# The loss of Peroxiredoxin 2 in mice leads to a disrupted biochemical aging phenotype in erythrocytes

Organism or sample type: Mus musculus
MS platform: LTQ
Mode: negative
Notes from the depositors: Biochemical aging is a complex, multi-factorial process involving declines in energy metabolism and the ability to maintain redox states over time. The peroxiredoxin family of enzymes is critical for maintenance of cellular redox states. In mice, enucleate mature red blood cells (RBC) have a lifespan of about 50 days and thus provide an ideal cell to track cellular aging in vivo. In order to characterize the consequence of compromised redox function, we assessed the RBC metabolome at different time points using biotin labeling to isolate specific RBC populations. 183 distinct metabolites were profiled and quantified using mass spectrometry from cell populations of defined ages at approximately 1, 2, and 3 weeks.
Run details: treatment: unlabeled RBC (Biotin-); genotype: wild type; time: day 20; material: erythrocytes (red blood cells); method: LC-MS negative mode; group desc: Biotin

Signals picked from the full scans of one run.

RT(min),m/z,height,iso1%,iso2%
6.26,226.2,4.2e3,-,-
6.26,715.4,2.0e3,-,-
6.26,466.7,1.7e3,-,-
6.27,441.4,5.9e3,-,-
6.27,887.4,3.7e3,-,-
6.27,570.5,3.3e3,-,-
6.27,735.6,2.8e3,-,-
6.27,455.4,2.8e3,-,-
6.27,625.1,2.3e3,-,-
6.27,387.4,2.3e3,-,-
6.27,535.6,2.0e3,-,-
6.27,734.1,1.7e3,-,-
6.27,292.2,1.7e3,-,-
6.27,433.6,1.4e3,-,-
6.27,654.6,9.2e3,-,-
6.27,722.4,6.4e3,-,-
6.27,555.6,5.4e3,-,-
6.27,859.6,5.2e3,-,-
6.27,845.2,4.9e3,-,-
6.27,392.7,4.3e3,-,-
6.27,480.1,4.0e3,-,-
6.27,472.4,4.0e3,-,-
6.27,507.9,3.1e3,-,-
6.27,632.0,3.0e3,-,-
6.27,737.9,2.8e3,-,-
6.27,571.6,2.6e3,-,-
6.27,610.6,2.2e3,47,-
6.27,606.6,2.1e3,-,-
6.28,854.4,1.2e4,73,24
6.28,425.2,1.1e4,-,-
6.28,689.5,2.1e3,-,-
6.28,240.2,1.9e3,-,-
6.28,542.1,1.6e3,-,-
6.28,421.4,1.5e3,-,-
6.29,147.1,7.6e3,-,-
6.31,243.1,1.2e4,-,-
6.31,334.6,6.7e3,-,-
6.31,265.0,2.7e3,-,-
6.31,448.9,1.6e3,-,-
6.31,490.7,1.5e3,-,-
6.31,308.4,1.3e3,-,-
6.31,312.5,4.8e3,-,-
6.31,356.5,4.0e3,-,-
6.31,427.2,3.0e3,-,-
6.31,461.8,2.5e3,-,-
6.31,484.6,2.5e3,-,-
6.31,432.6,1.8e3,-,-
6.31,416.2,1.3e3,-,-
6.31,492.4,1.3e3,-,-
6.32,429.5,3.3e3,-,-
6.32,407.6,3.3e3,-,-
6.32,424.5,2.0e3,-,-
6.32,480.5,2.0e3,-,-
6.32,454.6,1.7e3,-,-
6.32,436.7,1.6e3,-,-
6.32,475.8,1.6e3,-,-
6.32,470.5,1.3e3,-,-
6.32,838.8,1.3e3,-,-
6.33,380.1,2.2e3,-,-
6.33,586.3,1.9e3,-,-
6.33,463.7,1.7e3,-,-
6.33,608.6,1.6e3,-,-
6.33,370.7,1.5e3,-,-
6.33,382.4,1.5e3,-,-
6.33,404.9,1.5e3,-,-
6.33,340.3,1.4e3,-,-
6.33,617.3,1.2e3,-,-
6.33,474.0,1.0e3,-,-
6.33,540.4,9.7e2,-,-
6.33,440.5,6.1e3,-,-
6.33,378.3,3.2e3,-,-
6.33,273.1,3.2e3,-,-
6.33,434.4,2.8e3,-,-
6.33,428.9,2.8e3,-,-
6.33,337.4,2.6e3,-,-
6.33,247.1,2.4e3,-,-
6.33,376.1,2.1e3,-,-
6.33,462.3,1.9e3,-,-
6.33,351.9,1.8e3,-,-
6.33,507.0,1.7e3,-,-
6.33,341.5,1.7e3,-,-
6.33,589.5,1.6e3,-,-
6.33,397.3,1.6e3,-,-
6.33,450.1,1.6e3,-,-
6.33,491.3,1.6e3,-,-
6.33,399.8,1.5e3,-,-
6.33,451.1,1.5e3,-,-
6.33,515.4,1.5e3,-,-
6.33,412.6,1.4e3,-,-
6.33,493.9,1.3e3,-,-
6.33,361.0,1.3e3,-,-
6.33,465.1,1.1e3,-,-
6.33,540.8,1.1e3,-,-
6.33,362.3,1.0e3,-,-
6.34,242.3,6.8e3,-,-
6.34,418.5,6.8e3,27,-
6.34,400.9,3.6e3,-,-
6.34,564.4,2.3e3,-,-
6.34,471.7,1.8e3,-,-
6.34,345.8,1.8e3,-,-
6.34,482.1,1.8e3,-,-
6.34,359.3,1.6e3,-,-
6.34,532.1,1.6e3,-,-
6.34,385.4,1.5e3,-,-
6.34,353.7,1.5e3,-,-
6.34,477.0,1.4e3,-,-
6.34,342.5,1.3e3,-,-
6.34,553.8,1.2e3,-,-
6.34,455.1,1.1e3,-,-
6.34,513.6,1.0e3,-,-
6.35,230.0,5.6e3,-,-
6.35,417.8,3.7e3,-,-
6.35,356.7,3.6e3,-,-
6.35,502.6,2.6e3,-,-
6.35,524.4,2.2e3,-,-
6.35,799.6,2.1e3,-,-
6.35,365.1,1.9e3,-,-
6.35,435.4,1.7e3,-,-
6.35,537.5,1.6e3,-,-
6.35,348.6,1.4e3,-,-
6.35,458.7,1.4e3,-,-
6.35,546.5,1.4e3,-,-
6.35,368.8,1.3e3,-,-
6.35,437.7,1.2e3,-,-
6.35,469.2,1.2e3,-,-
6.35,494.9,1.1e3,-,-
6.36,301.2,3.4e3,-,-
6.36,907.7,2.8e3,-,-
6.36,275.2,2.4e3,-,-
6.36,350.7,2.2e3,-,-
6.36,420.8,1.7e3,-,-
6.36,541.5,1.6e3,-,-
6.36,639.2,1.5e3,-,-
6.36,546.1,1.5e3,-,-
6.36,510.7,1.5e3,-,-
6.36,479.5,1.4e3,-,-
6.36,512.6,1.4e3,-,-
6.36,388.8,1.2e3,-,-
6.36,383.2,1.1e3,-,-
6.36,529.5,1.1e3,-,-
6.36,194.5,6.1e3,-,-
6.36,368.2,1.7e3,-,-
6.36,837.5,1.4e3,-,-
6.36,322.4,1.3e3,-,-
6.36,614.6,1.3e3,-,-
6.36,477.8,1.1e3,-,-
6.36,542.8,9.9e2,-,-
6.36,607.9,9.9e2,-,-
6.36,485.6,9.4e2,-,-
6.37,376.7,1.9e3,-,-
6.37,335.8,1.9e3,-,-
6.37,346.9,1.7e3,-,-
6.37,414.8,1.6e3,-,-
6.37,260.0,1.6e3,-,-
6.37,521.6,1.6e3,-,-
6.37,262.2,1.5e3,-,-
6.37,462.8,1.4e3,-,-
6.37,451.8,1.3e3,-,-
6.37,411.1,1.3e3,-,-
6.37,428.3,1.3e3,-,-
6.37,670.2,1.1e3,-,-
6.37,647.4,1.0e3,-,-
6.37,360.1,9.4e2,-,-
6.38,252.5,1.2e4,-,-
6.38,248.2,2.9e3,-,-
6.38,234.1,2.3e3,-,-
6.38,468.5,2.1e3,-,-
6.38,357.8,1.9e3,-,-
6.38,605.9,1.5e3,-,-
6.38,401.8,1.4e3,-,-
6.38,430.5,1.4e3,-,-
6.38,446.8,1.4e3,-,-
6.38,469.9,1.3e3,-,-
6.38,743.4,1.2e3,-,-
6.38,575.5,1.1e3,-,-
6.38,583.6,1.1e3,-,-
6.38,827.1,1.0e3,-,-
6.38,608.9,9.3e2,-,-
6.38,272.4,3.4e3,-,-
6.38,140.3,2.6e3,-,-
6.38,341.2,2.1e3,-,-
6.38,524.7,1.9e3,-,-
6.38,275.7,1.9e3,-,-
6.38,482.7,1.9e3,-,-
6.38,460.8,1.9e3,-,-
6.38,523.8,1.7e3,-,-
6.38,413.9,1.6e3,-,-
6.38,475.0,1.5e3,-,-
6.38,443.4,1.4e3,-,-
6.38,594.6,1.3e3,-,-
6.38,464.2,1.3e3,-,-
6.38,824.8,1.2e3,-,-
6.38,487.6,1.1e3,-,-
6.38,504.8,1.1e3,-,-
6.38,370.0,9.7e2,-,-
6.39,120.2,7.1e3,-,-
6.39,300.3,4.9e3,-,-
6.39,233.1,4.1e3,-,-
6.39,274.1,3.7e3,-,-
6.39,236.2,2.3e3,-,-
